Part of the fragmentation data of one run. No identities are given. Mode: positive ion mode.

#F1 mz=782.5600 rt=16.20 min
LARGE: [184.069]
SMALL: [185.045, 186.023]

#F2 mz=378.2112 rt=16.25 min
LARGE: [361.282, 360.295, 99.086, 157.087, 113.128, 97.104, 123.157, 111.070, 318.148, 115.041, 141.124, 248.167, 319.912, 155.080]
SMALL: [359.653, 304.132, 336.260, 139.145]

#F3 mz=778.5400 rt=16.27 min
LARGE: [184.031]
SMALL: [718.518, 207.942, 760.582, 719.459]

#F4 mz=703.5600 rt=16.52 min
LARGE: [184.099, 185.085]
SMALL: [685.649, 186.071, 684.670, 703.559]

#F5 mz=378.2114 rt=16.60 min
LARGE: [360.249, 361.201, 99.043, 157.146, 115.043, 97.134, 248.178, 113.155, 101.122, 318.242, 141.073]
SMALL: [123.049, 332.281, 343.167, 342.379, 141.989, 155.205, 139.111]

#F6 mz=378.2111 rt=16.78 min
LARGE: [360.360, 361.216, 99.109, 97.054, 115.051, 248.148, 157.178, 111.145, 123.124, 113.098, 141.132]
SMALL: [359.374, 142.131, 318.243, 332.294, 343.100, 155.136, 125.144]

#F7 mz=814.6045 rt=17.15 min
LARGE: [631.467, 184.073, 146.981]
SMALL: [609.486, 755.462, 629.537, 814.595, 513.235, 341.303, 342.308, 674.732, 185.077]

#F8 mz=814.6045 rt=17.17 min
LARGE: [756.611, 755.578]
SMALL: [629.599, 631.581, 628.581, 757.223]

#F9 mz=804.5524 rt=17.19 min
LARGE: [184.050, 744.533]
SMALL: [745.514, 620.490, 743.531]

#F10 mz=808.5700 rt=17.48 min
LARGE: [184.082]
SMALL: [185.071]

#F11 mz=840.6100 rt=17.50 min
LARGE: [184.073, 657.485]
SMALL: [146.981, 619.464, 655.558, 524.312, 635.501, 478.330, 124.999, 95.085]

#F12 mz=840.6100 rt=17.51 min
LARGE: [655.667, 781.626, 802.673]
SMALL: [654.641, 657.630, 782.660, 803.720, 780.673, 796.791, 653.710, 184.040, 823.637, 822.738, 804.732, 808.768]

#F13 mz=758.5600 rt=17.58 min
LARGE: [184.010]
SMALL: [185.013, 186.045]

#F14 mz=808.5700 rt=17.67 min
LARGE: [184.024, 748.570]
SMALL: [185.040, 749.543, 747.566]

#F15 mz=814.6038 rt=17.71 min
LARGE: [756.626, 629.609, 673.633]
SMALL: [628.651, 627.638, 502.358, 672.753, 674.580, 503.355, 504.461, 755.573]

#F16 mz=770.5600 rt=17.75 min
LARGE: [184.080, 185.054]
SMALL: [646.557, 186.049, 645.589]

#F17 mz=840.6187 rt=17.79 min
LARGE: [782.567]
SMALL: [781.616, 655.662, 654.906, 822.630, 657.541, 808.820, 502.378]

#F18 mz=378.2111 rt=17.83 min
LARGE: [360.267, 361.118, 99.128, 115.096, 157.043, 97.114, 113.003, 248.199, 140.977]
SMALL: [123.121, 343.238, 155.156, 290.223, 318.256, 137.179, 117.058, 332.389, 101.102]

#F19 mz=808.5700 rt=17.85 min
LARGE: [184.053, 748.594]
SMALL: [185.043, 749.614, 747.597, 186.099]

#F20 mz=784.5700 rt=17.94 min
LARGE: [184.066]
SMALL: [185.056, 724.534, 725.537]

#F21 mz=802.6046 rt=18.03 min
LARGE: [184.073, 619.465, 444.217]
SMALL: [146.981, 185.077, 682.444, 445.220, 618.521, 683.451, 597.486, 652.432, 503.289, 653.440, 125.000, 743.447, 502.327, 104.107]

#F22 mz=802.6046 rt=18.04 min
LARGE: [743.508, 744.581, 742.547]
SMALL: [619.496, 184.004, 784.661, 759.389, 503.348, 785.704, 720.577, 502.440, 661.971]

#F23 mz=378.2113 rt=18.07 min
LARGE: [360.396, 361.191, 99.101, 115.096, 157.023, 113.072, 101.122, 318.235, 248.067, 343.256, 141.078, 123.166]
SMALL: [359.665, 320.321, 287.221, 139.078, 342.325, 125.110]

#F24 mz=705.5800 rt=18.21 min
LARGE: [184.073, 185.077]
SMALL: [186.077]

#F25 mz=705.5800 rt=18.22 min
LARGE: [184.073, 185.074]
SMALL: [687.628, 186.083, 686.685]

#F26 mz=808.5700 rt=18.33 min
LARGE: [184.101]
SMALL: [185.033]

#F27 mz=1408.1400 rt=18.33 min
LARGE: [704.678, 703.745, 887.794, 886.834, 705.645, 888.743]
SMALL: [718.713, 717.673]

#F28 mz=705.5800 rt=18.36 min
LARGE: [184.076, 185.053]
SMALL: [687.622, 186.081, 686.595]

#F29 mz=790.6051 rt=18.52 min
LARGE: [732.624]
SMALL: [649.666, 184.094]

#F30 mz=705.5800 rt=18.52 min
LARGE: [184.073, 185.077]
SMALL: [186.077, 125.000]

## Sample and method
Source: Homo sapiens
Mass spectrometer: LTQ Velos ETD
Sample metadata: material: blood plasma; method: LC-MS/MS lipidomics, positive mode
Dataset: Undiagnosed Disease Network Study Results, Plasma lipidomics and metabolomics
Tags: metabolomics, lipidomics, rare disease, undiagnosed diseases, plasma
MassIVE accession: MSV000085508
